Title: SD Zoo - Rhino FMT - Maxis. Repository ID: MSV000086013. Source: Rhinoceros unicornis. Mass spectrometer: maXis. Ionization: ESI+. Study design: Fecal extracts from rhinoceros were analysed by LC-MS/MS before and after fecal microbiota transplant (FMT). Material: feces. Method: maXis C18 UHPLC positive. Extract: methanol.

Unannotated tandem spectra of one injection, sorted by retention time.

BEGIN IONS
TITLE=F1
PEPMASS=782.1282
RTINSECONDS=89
144.0815 100
145.0855 14
161.1087 17
162.1136 3
622.0286 26
643.9998 3
END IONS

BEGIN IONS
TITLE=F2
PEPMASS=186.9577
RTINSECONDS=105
89.0405 12
102.9714 3
116.0513 34
136.9573 3
144.0467 25
162.0564 100
174.9880 5
END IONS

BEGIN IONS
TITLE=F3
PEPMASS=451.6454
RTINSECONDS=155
97.0301 11
130.0507 3
168.0661 5
177.0783 5
196.0609 5
204.0891 100
205.0927 16
210.0172 2
214.0753 3
242.0661 4
END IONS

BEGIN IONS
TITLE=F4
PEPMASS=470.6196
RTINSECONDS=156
97.0299 7
159.0685 4
204.0890 100
205.0893 16
298.0222 7
316.0342 15
334.0465 5
364.0468 10
382.0569 6
460.0719 4
END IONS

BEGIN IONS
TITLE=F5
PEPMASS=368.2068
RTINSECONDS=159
134.0614 7
167.0416 8
186.0876 7
204.1371 7
223.1190 15
232.1359 12
268.1560 24
324.1903 8
337.1887 9
368.2079 100
END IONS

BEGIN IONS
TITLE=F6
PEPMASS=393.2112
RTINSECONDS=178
127.0531 7
140.0732 6
149.0969 6
156.0726 6
202.9974 7
211.1161 5
268.0832 5
349.1871 7
374.2235 6
393.2112 100
END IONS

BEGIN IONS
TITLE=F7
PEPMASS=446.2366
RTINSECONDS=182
93.0698 7
102.0924 100
123.1175 15
128.1099 9
145.0507 9
180.1035 5
352.2095 6
412.2310 10
430.2401 8
446.2398 47
END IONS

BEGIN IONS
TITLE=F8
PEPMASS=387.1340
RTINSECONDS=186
119.0866 6
125.1003 6
175.0292 6
193.0402 7
195.0326 23
213.0445 77
214.0472 8
231.0542 100
232.0555 7
249.0662 79
END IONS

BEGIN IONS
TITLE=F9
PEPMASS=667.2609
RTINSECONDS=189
124.0764 10
142.0871 61
148.0767 30
154.0512 19
164.0719 37
182.0821 87
301.1182 100
302.1236 15
327.1001 12
329.1501 14
END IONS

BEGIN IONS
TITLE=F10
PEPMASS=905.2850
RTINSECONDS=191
282.1039 1
283.1179 1
455.1591 1
573.1755 1
905.2838 100
END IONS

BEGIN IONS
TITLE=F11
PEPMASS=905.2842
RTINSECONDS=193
477.1257 2
552.1556 2
903.2617 23
905.2828 100
END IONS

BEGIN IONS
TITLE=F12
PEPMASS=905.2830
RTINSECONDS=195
597.0910 5
903.2716 33
905.2823 100
END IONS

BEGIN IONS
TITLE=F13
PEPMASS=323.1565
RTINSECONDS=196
124.0765 23
136.0768 68
149.0140 14
164.0713 100
165.0745 15
182.0811 19
204.1393 32
208.1337 8
235.1316 9
321.1329 8
END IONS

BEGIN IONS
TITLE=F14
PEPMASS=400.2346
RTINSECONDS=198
131.0023 6
149.0158 13
222.1511 24
237.1064 6
240.1638 9
301.1346 7
340.2127 100
341.2158 29
398.2542 10
400.2324 19
END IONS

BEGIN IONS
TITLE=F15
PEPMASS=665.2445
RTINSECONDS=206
261.1239 7
301.1207 7
303.1358 43
304.1412 5
319.1327 11
321.1453 100
322.1465 17
484.2433 5
603.2393 7
622.0391 5
END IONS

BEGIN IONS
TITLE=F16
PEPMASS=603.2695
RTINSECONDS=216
227.0603 16
245.0711 35
246.0761 4
263.0810 60
264.0859 5
281.0927 3
415.1643 100
416.1682 20
417.1723 4
433.1728 6
END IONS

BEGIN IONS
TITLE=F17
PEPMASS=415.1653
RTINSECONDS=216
189.0443 5
209.0492 19
227.0601 46
228.0657 6
245.0710 98
246.0740 12
263.0814 100
264.0846 7
281.0901 5
415.1645 7
END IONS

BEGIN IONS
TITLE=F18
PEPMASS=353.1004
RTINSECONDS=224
221.0978 16
225.0905 37
226.0966 28
267.1031 49
268.1066 21
295.0987 13
325.0753 25
343.0857 40
344.0892 20
353.0989 100
END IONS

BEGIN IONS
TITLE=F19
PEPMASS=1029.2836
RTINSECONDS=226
353.1031 13
359.1400 6
367.1963 6
369.0686 43
370.0714 6
387.0756 100
388.0769 27
389.0758 8
699.1744 73
700.1797 27
END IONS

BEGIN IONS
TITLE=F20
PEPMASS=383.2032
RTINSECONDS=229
143.0890 8
145.1023 5
183.1496 12
205.1312 6
234.0710 6
237.1087 6
259.1428 6
380.2636 6
381.1950 12
383.2038 100
END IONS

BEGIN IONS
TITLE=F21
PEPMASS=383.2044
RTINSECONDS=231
107.0494 6
124.0766 6
161.0965 7
193.0837 6
248.1694 6
301.0960 11
319.1524 6
381.1872 20
381.2248 11
383.2037 100
END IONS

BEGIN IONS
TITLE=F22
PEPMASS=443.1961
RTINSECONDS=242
160.0983 19
223.0647 13
241.0760 50
259.0864 100
260.0903 13
277.0974 100
278.1001 8
295.1078 10
302.1985 9
443.1956 10
END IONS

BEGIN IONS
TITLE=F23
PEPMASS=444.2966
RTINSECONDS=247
136.0628 18
142.0871 27
143.0903 7
160.0981 100
161.1014 9
163.1135 6
258.1713 43
259.1744 7
302.1941 10
426.2832 15
END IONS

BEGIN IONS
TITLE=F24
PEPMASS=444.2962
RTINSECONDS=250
101.0617 7
136.0624 23
142.0873 29
160.0981 100
161.1017 6
258.1759 7
260.1856 6
372.2390 14
373.2417 5
444.2975 11
END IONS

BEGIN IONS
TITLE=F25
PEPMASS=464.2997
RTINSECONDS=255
136.0636 13
147.0793 5
152.0586 15
157.0609 8
178.0880 11
267.1020 5
303.1368 7
461.2127 5
462.2762 8
464.3023 100
END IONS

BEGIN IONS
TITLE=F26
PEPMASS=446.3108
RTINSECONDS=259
136.0631 54
137.0624 4
142.0883 31
143.0902 5
146.0605 4
160.0979 100
161.1021 10
260.1897 9
332.2072 16
446.3078 18
END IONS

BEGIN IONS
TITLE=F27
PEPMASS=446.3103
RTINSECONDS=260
95.0867 6
107.0869 5
136.0630 100
137.0662 9
142.0879 29
160.0978 66
260.1854 8
314.1971 5
332.2077 15
347.1859 5
END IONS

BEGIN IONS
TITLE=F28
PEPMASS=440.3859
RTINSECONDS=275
114.0950 15
126.1279 7
185.1665 23
193.2008 5
310.2757 21
330.2031 5
381.3508 6
438.2098 5
438.2995 6
440.3845 100
END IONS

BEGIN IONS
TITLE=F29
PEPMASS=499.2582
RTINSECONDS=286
231.0917 3
251.0957 7
269.1079 37
270.1114 5
287.1173 57
288.1201 9
305.1281 100
306.1315 14
323.1395 8
499.2599 12
END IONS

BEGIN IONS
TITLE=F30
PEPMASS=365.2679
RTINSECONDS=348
109.0687 7
123.0810 8
137.0596 8
179.0687 16
231.1393 7
237.1131 20
307.1522 8
363.1780 7
363.2489 9
365.2692 100
END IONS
